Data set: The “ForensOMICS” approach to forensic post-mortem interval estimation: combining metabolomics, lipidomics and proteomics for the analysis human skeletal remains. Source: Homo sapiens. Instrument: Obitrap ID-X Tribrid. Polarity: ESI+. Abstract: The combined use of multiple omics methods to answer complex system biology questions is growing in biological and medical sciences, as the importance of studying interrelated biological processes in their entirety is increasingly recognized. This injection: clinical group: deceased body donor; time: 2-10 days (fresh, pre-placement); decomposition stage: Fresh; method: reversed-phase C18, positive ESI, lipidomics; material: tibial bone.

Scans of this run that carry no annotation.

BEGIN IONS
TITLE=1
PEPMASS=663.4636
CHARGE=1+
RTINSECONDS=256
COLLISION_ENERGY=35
663.4628 100
495.2658 34
551.3273 24
607.3903 22
439.2033 20
383.1407 14
327.0770 10
113.1333 5
432.9435 5
113.9906 5
183.7751 5
END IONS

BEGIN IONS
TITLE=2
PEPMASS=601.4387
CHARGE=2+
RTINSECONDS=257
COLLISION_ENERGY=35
173.4568 100
133.0855 61
173.4665 50
603.4565 46
177.1118 23
417.2594 23
593.9220 16
1078.0455 16
889.2610 16
290.0976 15
282.6142 14
291.4339 14
228.7867 14
201.2980 13
215.6195 12
160.6354 12
143.7529 12
END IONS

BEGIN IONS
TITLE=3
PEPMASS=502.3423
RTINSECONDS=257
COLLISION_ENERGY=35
390.2200 100
502.3433 63
446.2828 43
334.1552 27
280.1750 24
394.6638 23
278.0920 23
336.0134 21
121.0648 21
80.9471 19
END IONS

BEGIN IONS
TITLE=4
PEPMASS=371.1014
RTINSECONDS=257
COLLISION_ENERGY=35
101.0594 100
147.0650 86
129.0547 69
121.0643 58
352.1460 46
80.9319 44
74.0686 41
272.9171 41
188.1119 40
138.1117 40
160.9842 39
END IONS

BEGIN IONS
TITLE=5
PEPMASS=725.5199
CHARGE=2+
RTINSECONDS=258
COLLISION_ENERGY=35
173.4628 100
133.0855 37
177.1118 17
221.1387 13
1263.7196 12
1302.9362 11
440.4156 10
221.6403 10
930.1382 10
433.6885 10
461.6315 9
326.0355 9
371.2212 9
634.1741 9
258.9661 9
301.9457 9
179.8616 9
132.0984 8
END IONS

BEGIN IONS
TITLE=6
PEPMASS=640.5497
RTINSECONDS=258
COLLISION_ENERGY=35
89.0594 100
505.3874 49
133.0854 47
87.0438 46
311.2568 41
121.1012 33
213.7720 33
184.8796 31
360.3392 30
150.9738 30
267.8056 29
END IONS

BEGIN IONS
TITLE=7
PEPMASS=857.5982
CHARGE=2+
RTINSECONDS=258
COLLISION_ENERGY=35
441.2972 100
173.4652 15
173.4556 11
1050.6490 3
644.5224 3
775.3065 3
750.8019 3
691.2967 3
378.3190 2
173.8148 2
481.6957 2
227.0459 2
156.7299 2
END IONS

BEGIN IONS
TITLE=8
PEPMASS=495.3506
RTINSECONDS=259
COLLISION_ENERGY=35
495.3523 100
89.0595 77
401.3407 70
139.0382 69
115.1439 60
159.1607 59
232.2615 58
72.0672 50
131.8943 50
474.0189 49
END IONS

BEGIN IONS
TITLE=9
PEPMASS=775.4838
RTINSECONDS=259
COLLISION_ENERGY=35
133.0857 100
254.8481 99
146.0597 97
89.0593 92
178.0581 92
173.0738 92
329.3727 92
189.9366 86
124.9931 83
87.0436 62
100.0342 61
END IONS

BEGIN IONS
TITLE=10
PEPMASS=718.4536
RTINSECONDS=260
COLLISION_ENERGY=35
89.0600 100
133.0864 90
334.2039 49
286.0875 44
523.4905 43
632.3605 42
540.0780 41
155.9029 39
467.4617 37
151.9652 36
142.9770 34
END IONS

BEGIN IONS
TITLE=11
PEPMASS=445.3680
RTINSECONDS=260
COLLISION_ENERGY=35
427.3583 100
376.1551 99
429.9012 96
90.1220 86
END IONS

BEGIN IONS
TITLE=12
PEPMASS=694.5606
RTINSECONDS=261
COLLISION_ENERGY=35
679.3563 100
311.6942 98
327.9482 94
313.3582 93
606.4500 90
419.6587 89
206.0287 87
145.9925 82
121.0575 82
139.0905 82
END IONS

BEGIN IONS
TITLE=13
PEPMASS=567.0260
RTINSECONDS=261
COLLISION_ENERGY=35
85.1009 100
89.0594 96
296.1215 65
133.0858 59
202.7946 59
310.8401 54
211.7885 53
199.8315 51
552.1114 51
87.0438 50
311.2939 48
123.0889 48
END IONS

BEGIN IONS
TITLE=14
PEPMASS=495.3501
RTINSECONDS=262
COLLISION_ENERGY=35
495.3493 100
477.3407 76
181.0493 63
429.3358 60
449.3460 38
71.0854 38
89.0592 37
139.0386 33
448.2103 32
225.0568 29
158.8693 28
164.0597 28
78.0016 27
111.9785 27
306.9496 26
END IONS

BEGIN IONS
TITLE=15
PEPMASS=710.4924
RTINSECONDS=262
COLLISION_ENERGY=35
89.0600 100
133.0860 69
164.9277 60
361.0656 55
520.7548 51
123.8365 48
176.9678 44
459.9789 43
101.0707 43
126.8609 42
END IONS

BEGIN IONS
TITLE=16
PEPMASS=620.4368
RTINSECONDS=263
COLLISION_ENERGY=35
620.4398 100
89.0595 50
233.1895 47
133.0857 43
603.4094 39
277.2163 35
491.2863 33
227.2001 27
500.6972 20
121.0647 18
386.9194 17
409.1171 17
96.9521 17
407.0544 17
97.0681 17
182.1756 16
179.0329 16
END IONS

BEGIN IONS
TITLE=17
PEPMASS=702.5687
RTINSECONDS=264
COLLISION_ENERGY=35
89.0601 100
133.0866 83
685.5142 36
503.3099 27
177.1130 23
87.0444 19
227.2018 16
85.1016 13
117.0914 8
221.1395 8
315.2893 7
131.0707 7
265.1664 7
175.0968 5
345.0273 4
309.1931 4
615.6022 4
528.2130 4
END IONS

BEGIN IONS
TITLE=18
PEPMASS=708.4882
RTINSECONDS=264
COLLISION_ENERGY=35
663.4583 100
708.4973 81
495.2699 62
607.3945 51
227.2014 37
551.3324 34
383.1435 30
439.2068 29
89.0600 18
133.0864 17
691.4671 17
652.3834 12
317.8637 11
327.0778 11
629.9104 11
175.1349 11
159.9828 10
END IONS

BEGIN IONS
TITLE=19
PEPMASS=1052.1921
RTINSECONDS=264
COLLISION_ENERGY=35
133.0857 100
899.3122 78
393.9496 76
252.9256 76
518.6288 75
1050.0417 72
786.3272 69
374.0143 68
389.9601 68
417.2183 68
139.9275 59
189.2386 57
169.9201 56
136.1424 51
115.0327 45
END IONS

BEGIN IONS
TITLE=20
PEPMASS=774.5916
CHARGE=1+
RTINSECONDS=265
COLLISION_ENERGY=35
133.0855 100
177.1114 90
626.7753 76
273.9682 64
400.3107 64
525.1902 59
188.9890 56
89.0594 53
163.1487 49
194.8278 49
138.8629 48
131.9475 44
124.9598 40
98.9025 31
END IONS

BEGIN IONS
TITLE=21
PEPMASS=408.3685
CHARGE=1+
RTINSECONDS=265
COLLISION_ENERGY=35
195.1222 100
89.0596 81
80.9476 80
133.0855 58
254.7306 42
242.9582 40
222.8640 38
269.0244 35
203.0948 33
157.1201 32
END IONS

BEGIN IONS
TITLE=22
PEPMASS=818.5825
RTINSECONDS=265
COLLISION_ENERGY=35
645.2524 100
691.0588 92
202.7755 87
103.0388 86
645.3261 76
177.1120 73
133.0855 62
89.0594 60
132.8314 58
100.0012 47
END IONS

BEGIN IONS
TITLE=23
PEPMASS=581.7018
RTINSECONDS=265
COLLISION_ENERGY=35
240.0937 100
289.2732 99
558.8657 96
102.9971 92
217.1497 90
495.5043 88
191.1435 85
141.9707 82
END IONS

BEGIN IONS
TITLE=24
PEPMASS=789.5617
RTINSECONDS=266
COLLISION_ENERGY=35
89.0594 100
509.8645 86
405.1330 81
485.7441 74
423.3507 73
304.8301 66
336.7328 65
133.0856 63
156.1510 63
131.1315 57
117.1328 57
122.0636 52
117.1144 45
107.0247 44
END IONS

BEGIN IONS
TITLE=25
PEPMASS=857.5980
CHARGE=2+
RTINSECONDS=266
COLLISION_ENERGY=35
441.2973 100
173.4619 18
1563.9240 3
396.1894 3
405.5584 2
716.9487 2
1364.3210 2
558.5305 2
893.8793 2
303.7386 2
285.2264 2
END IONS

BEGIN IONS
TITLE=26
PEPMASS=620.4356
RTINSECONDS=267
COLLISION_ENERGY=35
620.4403 100
89.0593 46
133.0855 40
277.2147 29
603.4091 22
233.1894 18
87.0442 16
155.9713 16
537.0862 15
456.2065 14
561.4843 13
465.7149 13
99.9009 12
END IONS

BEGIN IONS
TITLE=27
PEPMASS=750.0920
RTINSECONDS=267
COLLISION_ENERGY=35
741.0233 100
133.0856 94
245.7880 93
194.9196 90
165.8554 85
144.9200 80
188.9665 80
126.9834 77
89.0593 72
106.1168 64
90.0198 44
END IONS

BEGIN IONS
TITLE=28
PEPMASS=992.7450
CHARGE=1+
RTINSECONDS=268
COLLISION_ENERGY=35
850.8544 100
472.1310 98
351.2532 98
948.3048 94
245.0730 93
545.9738 90
184.8911 81
152.0516 76
151.0721 75
162.0258 69
117.0840 69
126.0336 63
END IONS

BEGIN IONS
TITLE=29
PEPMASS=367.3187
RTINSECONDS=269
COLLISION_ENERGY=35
367.3183 100
73.0495 14
218.8865 13
126.9269 12
END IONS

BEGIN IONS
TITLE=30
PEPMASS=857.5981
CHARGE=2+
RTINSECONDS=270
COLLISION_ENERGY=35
441.2971 100
173.4597 30
859.6458 3
1447.6888 3
315.1555 3
207.9929 3
349.7079 3
789.0076 3
373.1567 3
316.9629 2
145.7501 2
142.2352 2
END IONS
